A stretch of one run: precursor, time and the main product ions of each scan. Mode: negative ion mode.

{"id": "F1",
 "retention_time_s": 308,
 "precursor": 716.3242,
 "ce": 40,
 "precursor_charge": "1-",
 "mz": [352.7002, 310.5169, 301.0035, 219.7127, 93.2997, 62.3594, 59.0129, 53.6527],
 "relInt": [18, 22, 36, 100, 21, 19, 21, 20]}

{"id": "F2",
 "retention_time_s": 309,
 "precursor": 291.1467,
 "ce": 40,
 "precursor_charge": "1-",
 "mz": [291.1498, 249.1276, 247.1121, 208.9865, 127.0497, 119.0491],
 "relInt": [22, 2, 3, 2, 4, 100]}

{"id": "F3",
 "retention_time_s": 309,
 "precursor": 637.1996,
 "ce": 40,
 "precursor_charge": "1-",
 "mz": [637.2029, 300.9800, 162.0764, 125.0249, 113.0243, 57.0340],
 "relInt": [50, 100, 42, 42, 39, 49]}

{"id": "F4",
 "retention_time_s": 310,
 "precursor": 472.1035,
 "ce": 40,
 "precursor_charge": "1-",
 "mz": [404.1618, 396.8016, 311.0404, 300.9820, 300.1129, 272.0934, 267.0488, 260.0979, 254.0796, 246.9678, 210.0254, 199.0092, 184.9921, 183.9850, 170.9753, 160.0410, 146.0460, 143.0467, 128.0358, 96.8938, 63.9268],
 "relInt": [30, 29, 78, 100, 40, 83, 59, 24, 23, 23, 41, 70, 22, 96, 25, 42, 28, 38, 76, 22, 22]}

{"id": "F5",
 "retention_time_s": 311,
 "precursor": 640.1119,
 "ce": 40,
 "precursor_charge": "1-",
 "mz": [301.2328, 300.9783, 214.2063, 72.9342, 70.0916],
 "relInt": [8, 24, 100, 6, 6]}

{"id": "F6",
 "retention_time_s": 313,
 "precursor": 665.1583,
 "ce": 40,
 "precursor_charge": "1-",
 "mz": [439.0858, 301.0008, 249.0641, 216.1739, 216.1474, 197.0458, 154.9966, 149.0237, 134.9742, 133.0140, 59.9896],
 "relInt": [100, 18, 14, 28, 48, 21, 14, 8, 8, 9, 8]}

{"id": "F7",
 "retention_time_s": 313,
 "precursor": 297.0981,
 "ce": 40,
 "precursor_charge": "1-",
 "mz": [297.0985, 286.2593, 253.0119, 229.1581, 216.1853, 216.1557, 216.1112, 215.0159, 212.9995, 197.0043, 195.0086, 192.9930, 185.0025, 182.9883, 181.0499, 178.0651, 177.0200, 175.0027, 173.0223, 172.9859, 169.0094, 166.0265, 165.0563, 164.9978, 163.0410, 160.0415, 152.9985, 151.0027, 149.0038, 144.9912, 129.0152, 128.9964, 127.0002, 116.9952, 96.9593, 59.0697],
 "relInt": [100, 3, 4, 5, 4, 10, 4, 6, 7, 5, 8, 11, 4, 3, 72, 9, 7, 4, 4, 5, 4, 54, 5, 6, 12, 7, 3, 18, 5, 9, 4, 4, 4, 5, 7, 3]}

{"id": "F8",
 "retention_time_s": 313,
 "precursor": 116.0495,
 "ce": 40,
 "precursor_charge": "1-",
 "mz": [116.0495, 96.0574, 67.9675, 51.9460],
 "relInt": [100, 5, 5, 5]}

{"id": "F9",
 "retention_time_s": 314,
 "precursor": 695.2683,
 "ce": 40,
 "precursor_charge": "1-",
 "mz": [469.0997, 465.8348, 399.9263, 300.9996, 203.0821, 116.0504, 113.9740, 58.9077],
 "relInt": [19, 17, 16, 100, 91, 29, 19, 13]}

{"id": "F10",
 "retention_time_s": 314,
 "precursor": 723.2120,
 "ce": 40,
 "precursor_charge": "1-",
 "mz": [516.6998, 301.0053, 291.0994, 249.7378, 205.1666, 203.0844, 152.9480, 129.1179, 66.9004],
 "relInt": [36, 100, 35, 32, 33, 34, 30, 28, 32]}

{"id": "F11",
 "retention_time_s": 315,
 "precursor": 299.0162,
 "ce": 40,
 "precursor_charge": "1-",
 "mz": [299.0190, 284.0713, 239.0582, 235.0229, 218.9885, 216.8660, 216.8393, 215.0153, 214.9943, 197.0456, 197.0047, 195.0094, 194.9890, 190.9969, 181.0527, 175.0010, 170.9879, 166.9935, 156.9914, 154.9952, 151.0168, 147.0059, 139.0024, 137.0234, 131.0112, 128.9958, 126.9999, 123.0442, 123.0067, 120.9907, 111.0052, 96.9599, 93.0333, 93.0147, 59.0128],
 "relInt": [40, 8, 15, 16, 9, 24, 43, 21, 17, 9, 31, 39, 25, 9, 9, 51, 9, 13, 9, 22, 42, 16, 8, 100, 18, 15, 17, 9, 9, 9, 27, 22, 42, 11, 11]}

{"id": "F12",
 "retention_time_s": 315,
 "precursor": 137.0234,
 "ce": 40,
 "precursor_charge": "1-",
 "mz": [137.0237, 112.9870, 98.6235, 71.0166, 62.4510, 60.8210],
 "relInt": [100, 15, 17, 17, 25, 14]}

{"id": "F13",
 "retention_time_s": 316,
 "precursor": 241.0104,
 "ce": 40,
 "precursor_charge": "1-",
 "mz": [241.0143, 226.0509, 221.0068, 220.9872, 214.2082, 214.1821, 211.0609, 200.9998, 196.9840, 193.0527, 192.9933, 183.0689, 181.0155, 180.9949, 178.0265, 177.0180, 173.0835, 172.9868, 167.0361, 163.0048, 157.0083, 154.9919, 151.0045, 142.9942, 137.0014, 130.9917, 130.0665, 128.9968, 123.0440, 123.0088, 116.9948, 104.9958, 92.9953, 80.9950, 68.9952, 59.0127],
 "relInt": [85, 21, 19, 47, 23, 46, 32, 13, 100, 13, 23, 8, 16, 13, 22, 26, 12, 10, 11, 12, 57, 60, 17, 14, 44, 56, 11, 15, 28, 9, 39, 15, 10, 10, 22, 25]}

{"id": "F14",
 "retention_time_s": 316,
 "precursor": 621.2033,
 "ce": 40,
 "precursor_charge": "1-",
 "mz": [621.2051, 611.3163, 300.9923, 214.1869, 214.1603, 193.0524, 175.0396, 160.0167, 134.0374, 71.0133],
 "relInt": [55, 14, 52, 100, 75, 13, 16, 13, 14, 14]}

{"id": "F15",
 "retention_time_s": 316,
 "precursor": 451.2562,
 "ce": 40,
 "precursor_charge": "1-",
 "mz": [421.2480, 407.1436, 339.2079, 309.1991, 269.0577, 227.1521, 225.0644, 225.0410, 225.0298, 214.1673, 157.0788, 130.0652, 129.0585, 59.0133],
 "relInt": [8, 2, 2, 4, 3, 5, 100, 4, 2, 7, 3, 26, 3, 3]}

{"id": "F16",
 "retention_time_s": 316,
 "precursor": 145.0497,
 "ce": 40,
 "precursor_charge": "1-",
 "mz": [129.9996, 111.9775, 78.6140, 77.8483, 62.8439, 62.4508, 58.4792, 56.2904, 50.7109],
 "relInt": [56, 58, 53, 70, 54, 100, 77, 52, 51]}

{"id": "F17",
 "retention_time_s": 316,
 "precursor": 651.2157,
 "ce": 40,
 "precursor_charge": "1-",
 "mz": [651.2211, 448.7448, 429.0507, 323.1025, 300.9901, 233.1835, 190.0278, 157.9628, 126.1538, 125.0244, 108.9947, 89.0239, 79.0870, 77.0632, 59.0131],
 "relInt": [83, 38, 41, 100, 96, 48, 48, 41, 37, 59, 36, 40, 38, 36, 78]}

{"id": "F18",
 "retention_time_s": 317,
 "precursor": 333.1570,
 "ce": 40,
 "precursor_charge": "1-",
 "mz": [333.1611, 318.1385, 303.1140, 300.9834, 287.0349, 287.0016, 265.0759, 265.0420, 259.0437, 246.0796, 241.0330, 232.0317, 230.9898, 222.0793, 217.0448, 213.0343, 209.0055, 207.0554, 203.0849, 192.0316, 182.9888, 179.0710, 176.0494, 173.9732, 164.0474, 151.0410, 149.0252, 130.0651, 127.9669, 121.0296, 119.0500, 116.9957, 116.0507, 113.0243, 59.0130],
 "relInt": [38, 4, 4, 2, 100, 4, 10, 2, 6, 2, 4, 4, 2, 5, 9, 12, 3, 6, 5, 5, 3, 8, 3, 4, 6, 4, 5, 32, 5, 2, 3, 3, 5, 3, 5]}

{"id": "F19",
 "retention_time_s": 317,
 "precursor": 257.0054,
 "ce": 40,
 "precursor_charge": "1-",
 "mz": [257.0067, 242.0622, 237.0025, 227.0384, 216.9944, 214.1329, 214.1075, 213.0187, 197.0078, 196.9886, 193.0094, 189.0780, 188.9996, 177.0210, 177.0035, 173.0032, 171.2035, 152.9961, 142.9936, 140.9971, 133.0090, 132.9912, 129.0157, 128.9978, 125.0028, 123.0069, 120.9913, 113.0024, 111.0064, 104.9959, 103.0001, 92.9947, 91.0000, 78.9998, 70.9931, 68.9949],
 "relInt": [100, 10, 22, 8, 16, 9, 88, 22, 6, 10, 59, 6, 16, 12, 6, 43, 6, 55, 15, 14, 6, 23, 5, 30, 22, 16, 6, 14, 18, 23, 23, 36, 21, 22, 6, 6]}

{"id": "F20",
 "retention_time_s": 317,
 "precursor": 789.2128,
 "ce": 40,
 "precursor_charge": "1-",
 "mz": [780.5487, 708.3865, 687.3555, 563.1467, 326.9448, 301.0241, 300.9759, 196.8191, 130.1734, 58.9985],
 "relInt": [59, 62, 61, 75, 57, 94, 100, 60, 58, 52]}

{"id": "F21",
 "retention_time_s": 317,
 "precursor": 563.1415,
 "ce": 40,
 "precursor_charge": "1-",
 "mz": [563.1410, 503.1237, 473.1105, 455.0974, 443.0992, 433.2138, 425.0880, 413.0873, 407.0777, 395.0788, 383.1329, 383.0778, 365.0676, 353.0666, 337.0738, 335.0558, 328.0594, 325.0714, 323.0563, 311.0562, 309.0740, 307.0617, 297.0773, 296.0690, 295.0622, 283.0619, 282.0547, 245.0491, 218.9742, 191.0347, 175.0394, 163.0390, 161.0231, 117.0339, 104.8671, 71.0125],
 "relInt": [100, 1, 4, 1, 4, 1, 1, 2, 1, 2, 1, 14, 2, 20, 2, 1, 2, 4, 2, 2, 1, 1, 8, 2, 2, 2, 1, 1, 3, 1, 1, 1, 1, 2, 1, 1]}

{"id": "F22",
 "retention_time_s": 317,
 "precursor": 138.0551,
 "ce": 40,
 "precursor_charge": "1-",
 "mz": [138.0560, 123.0329, 110.7598, 95.9785, 62.4706, 62.4673],
 "relInt": [62, 58, 55, 64, 100, 97]}

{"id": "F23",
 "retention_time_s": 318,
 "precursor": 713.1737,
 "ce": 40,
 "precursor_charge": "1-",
 "mz": [545.1288, 448.4281, 425.0935, 301.0097, 300.9755, 217.2406, 217.2151],
 "relInt": [100, 14, 65, 21, 32, 90, 32]}

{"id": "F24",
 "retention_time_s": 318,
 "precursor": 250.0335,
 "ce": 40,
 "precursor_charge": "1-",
 "mz": [206.0431, 204.0273, 163.0358, 138.0551, 136.0408, 123.0316],
 "relInt": [5, 8, 2, 100, 2, 15]}

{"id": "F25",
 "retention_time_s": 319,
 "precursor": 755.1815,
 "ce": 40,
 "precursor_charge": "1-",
 "mz": [708.0298, 425.0955, 301.0038, 227.8935, 214.0704, 214.0443, 101.8764],
 "relInt": [10, 11, 25, 7, 17, 100, 7]}

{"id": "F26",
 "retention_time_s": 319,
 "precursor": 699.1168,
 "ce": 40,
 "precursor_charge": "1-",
 "mz": [563.1486, 366.1397, 301.0067, 300.9718, 237.0060, 217.7555, 86.1028],
 "relInt": [40, 19, 27, 25, 17, 100, 17]}

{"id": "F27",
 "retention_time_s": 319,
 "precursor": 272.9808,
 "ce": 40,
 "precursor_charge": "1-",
 "mz": [272.9832, 254.9934, 252.9929, 233.0767, 232.9884, 228.9908, 213.0005, 208.9843, 205.0917, 205.0303, 205.0133, 204.9935, 193.0716, 190.9962, 189.0178, 186.9834, 184.9874, 180.9913, 178.9929, 170.9885, 169.0108, 166.9939, 142.9916, 141.0164, 140.9967, 128.9969, 125.0027, 123.0083, 121.0095, 96.9598, 92.9947, 79.9566],
 "relInt": [9, 6, 9, 7, 15, 29, 6, 36, 12, 23, 10, 10, 6, 7, 8, 5, 5, 15, 5, 8, 11, 6, 35, 6, 7, 8, 5, 5, 6, 18, 100, 9]}

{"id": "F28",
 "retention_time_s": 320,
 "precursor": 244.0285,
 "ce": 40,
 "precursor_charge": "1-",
 "mz": [244.0287, 226.0184, 213.9222, 198.0248, 175.9606, 164.0710, 164.0485, 147.0444, 118.0653, 95.9750, 80.9641, 79.9562, 72.0080, 64.9695],
 "relInt": [100, 4, 15, 3, 2, 75, 2, 27, 19, 35, 8, 13, 5, 4]}

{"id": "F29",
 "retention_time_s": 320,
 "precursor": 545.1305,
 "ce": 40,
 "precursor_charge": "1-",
 "mz": [545.1304, 455.1047, 425.0884, 425.0268, 365.0677, 335.0564, 307.0611, 306.0590, 305.0452, 300.9942, 217.0168, 215.0381, 189.0201, 187.0415, 185.0266, 173.0262, 117.0336],
 "relInt": [100, 4, 89, 4, 8, 19, 6, 3, 5, 3, 3, 3, 2, 2, 3, 4, 13]}

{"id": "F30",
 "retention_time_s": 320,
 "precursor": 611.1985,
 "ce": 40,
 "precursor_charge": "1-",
 "mz": [611.2013, 593.1973, 501.9484, 394.9772, 325.0956, 301.0229, 300.9814, 265.0746, 223.0634, 216.2578, 205.0516, 192.0434, 190.0288, 177.0204, 164.0484, 149.0249, 97.0414],
 "relInt": [61, 72, 33, 33, 52, 36, 90, 78, 80, 29, 66, 42, 85, 100, 35, 69, 29]}

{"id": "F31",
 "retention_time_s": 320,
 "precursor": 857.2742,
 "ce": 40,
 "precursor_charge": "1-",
 "mz": [691.7321, 554.4367, 549.0377, 438.4716, 300.9897, 205.0523, 190.0283],
 "relInt": [28, 30, 28, 25, 100, 63, 42]}

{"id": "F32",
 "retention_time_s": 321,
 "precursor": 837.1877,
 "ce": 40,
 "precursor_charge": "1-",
 "mz": [747.0221, 587.2836, 432.0250, 301.0172, 300.9761, 275.3077, 253.0978, 247.9682, 149.9945, 58.0860],
 "relInt": [27, 21, 22, 35, 100, 20, 24, 19, 21, 19]}

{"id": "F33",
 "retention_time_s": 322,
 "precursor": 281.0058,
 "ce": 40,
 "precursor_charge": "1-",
 "mz": [281.0057, 263.1038, 261.0011, 240.9947, 237.1246, 237.0787, 220.9886, 217.2187, 217.0309, 212.9988, 201.1145, 197.0227, 197.0050, 194.9884, 193.0500, 192.9929, 179.0137, 178.0266, 177.0179, 176.9979, 173.0040, 164.9977, 157.0112, 156.9914, 152.9973, 149.0599, 149.0024, 137.0244, 137.0040, 134.0365, 133.0276, 132.9912, 128.9947, 128.0347, 116.9955, 96.9590],
 "relInt": [54, 7, 5, 7, 3, 4, 5, 10, 4, 4, 4, 3, 10, 4, 100, 5, 4, 31, 7, 13, 3, 5, 7, 6, 6, 12, 4, 7, 4, 35, 5, 5, 9, 4, 6, 17]}

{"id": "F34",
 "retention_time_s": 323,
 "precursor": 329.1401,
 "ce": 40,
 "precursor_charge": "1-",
 "mz": [329.1410, 314.0794, 300.9814, 299.0568, 296.0688, 257.0814, 253.0517, 245.0051, 242.0585, 224.9984, 217.2234, 217.1978, 204.9917, 197.0026, 193.0870, 178.0630, 177.0551, 176.9967, 175.0758, 173.0611, 164.0478, 163.0394, 161.0603, 160.0522, 159.0442, 158.0376, 156.9902, 150.0322, 149.0232, 148.0401, 147.0442, 128.9949, 122.0365, 121.0287, 120.0448, 96.9590],
 "relInt": [100, 7, 4, 4, 4, 5, 4, 4, 4, 8, 14, 5, 7, 5, 5, 16, 11, 7, 39, 5, 7, 6, 19, 54, 22, 5, 5, 8, 4, 5, 7, 4, 4, 6, 7, 11]}

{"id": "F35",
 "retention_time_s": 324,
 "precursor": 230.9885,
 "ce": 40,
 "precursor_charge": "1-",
 "mz": [230.9913, 217.9917, 217.9653, 211.0033, 210.9845, 202.9951, 191.0126, 190.9961, 187.0207, 184.9521, 182.9872, 171.0082, 170.9898, 168.9925, 167.0138, 166.9942, 163.0019, 161.0065, 160.9862, 154.9917, 147.0053, 144.9899, 143.0126, 142.9948, 132.9905, 128.9977, 127.0006, 118.9945, 116.9947, 115.0000, 99.0049, 94.9926, 92.9956, 70.9932, 68.9949, 59.0130],
 "relInt": [100, 4, 3, 10, 22, 2, 2, 8, 2, 3, 36, 3, 3, 2, 2, 5, 4, 3, 2, 7, 5, 7, 2, 4, 2, 3, 3, 2, 26, 2, 3, 4, 2, 2, 2, 2]}

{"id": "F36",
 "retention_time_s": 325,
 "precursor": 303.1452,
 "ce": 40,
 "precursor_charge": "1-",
 "mz": [300.9949, 285.1379, 284.9749, 282.9850, 268.9436, 267.1010, 266.9666, 243.1277, 242.9901, 241.1017, 235.0262, 225.1158, 219.0099, 218.9891, 216.9917, 216.0717, 216.0345, 206.9906, 199.0025, 198.9842, 185.0832, 179.0121, 178.9945, 175.0006, 170.9890, 167.0340, 159.0066, 154.9939, 142.9930, 128.9971, 122.0619, 111.0056, 104.9954, 96.9599, 92.9955, 59.0128],
 "relInt": [5, 6, 100, 4, 28, 4, 5, 6, 4, 5, 9, 4, 4, 5, 5, 6, 9, 5, 7, 6, 6, 6, 9, 8, 8, 5, 5, 9, 4, 9, 4, 6, 5, 8, 5, 18]}

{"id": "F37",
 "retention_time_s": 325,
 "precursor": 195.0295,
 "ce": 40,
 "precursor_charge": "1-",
 "mz": [195.0291, 180.0424, 180.0059, 175.0003, 166.9921, 165.0550, 165.0194, 154.9936, 151.0393, 150.0314, 147.0054, 136.0156, 130.9916, 128.9947, 126.9991, 108.0207],
 "relInt": [53, 5, 7, 5, 3, 12, 3, 3, 12, 14, 2, 100, 63, 3, 3, 3]}

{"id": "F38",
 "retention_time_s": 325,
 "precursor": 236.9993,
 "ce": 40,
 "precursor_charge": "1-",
 "mz": [237.0012, 219.0655, 217.0123, 216.9930, 208.9863, 207.0679, 197.0057, 196.9864, 193.0865, 193.0106, 192.9917, 188.9981, 180.9905, 178.0275, 176.9984, 173.0025, 170.9875, 169.0122, 168.9911, 163.0398, 161.0029, 156.9905, 152.9960, 151.0017, 149.0033, 145.0301, 142.9930, 140.9962, 132.9898, 128.9956, 125.0013, 120.9908, 119.0502, 104.9947, 92.9954, 66.9981],
 "relInt": [52, 7, 9, 38, 6, 5, 15, 4, 5, 5, 4, 10, 5, 4, 11, 44, 11, 4, 5, 4, 5, 4, 100, 6, 6, 9, 10, 10, 47, 12, 5, 7, 7, 22, 9, 4]}

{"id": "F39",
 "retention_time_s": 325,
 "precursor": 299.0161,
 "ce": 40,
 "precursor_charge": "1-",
 "mz": [284.0732, 284.0379, 279.0155, 235.0236, 235.0010, 231.1259, 230.9899, 218.9918, 215.0166, 214.9956, 210.9836, 197.0031, 195.0096, 194.9892, 190.9949, 183.0072, 182.9888, 176.9989, 175.0005, 166.9920, 163.0019, 156.9911, 154.9958, 151.0188, 151.0040, 147.0073, 137.0237, 134.9900, 131.0119, 128.9964, 127.0007, 120.9905, 116.9960, 111.0056, 92.9955, 59.0129],
 "relInt": [28, 19, 20, 43, 19, 23, 18, 21, 44, 51, 18, 47, 93, 47, 19, 20, 17, 28, 100, 45, 21, 17, 40, 76, 20, 40, 68, 17, 42, 40, 32, 17, 39, 42, 19, 19]}

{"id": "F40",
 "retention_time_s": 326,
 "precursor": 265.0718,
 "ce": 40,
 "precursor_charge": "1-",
 "mz": [250.0513, 247.0646, 245.0097, 244.9867, 235.0275, 224.9980, 223.0203, 221.0839, 216.9898, 205.0098, 204.9904, 197.0434, 197.0056, 193.0494, 184.9872, 180.9929, 179.0319, 178.9924, 178.0286, 177.0548, 176.9965, 169.0128, 162.0314, 161.0033, 156.9915, 155.0332, 153.0563, 141.0166, 137.0023, 134.0364, 132.9907, 128.9962, 121.0287, 116.9957, 115.0389, 96.9590],
 "relInt": [34, 16, 34, 34, 36, 34, 24, 14, 52, 42, 41, 100, 18, 42, 17, 27, 94, 26, 13, 45, 25, 13, 31, 15, 22, 17, 16, 14, 12, 27, 15, 21, 26, 13, 64, 41]}

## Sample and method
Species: Triticum aestivum
MS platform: Thermo Q Exactive HF-X Orbitrap
Sample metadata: extract: 80% methanol; method: negative polarity, C18; material: grain; strain: Zhengmai 7698; cultivar: ZM7698; sample source: wheat grains
Dataset: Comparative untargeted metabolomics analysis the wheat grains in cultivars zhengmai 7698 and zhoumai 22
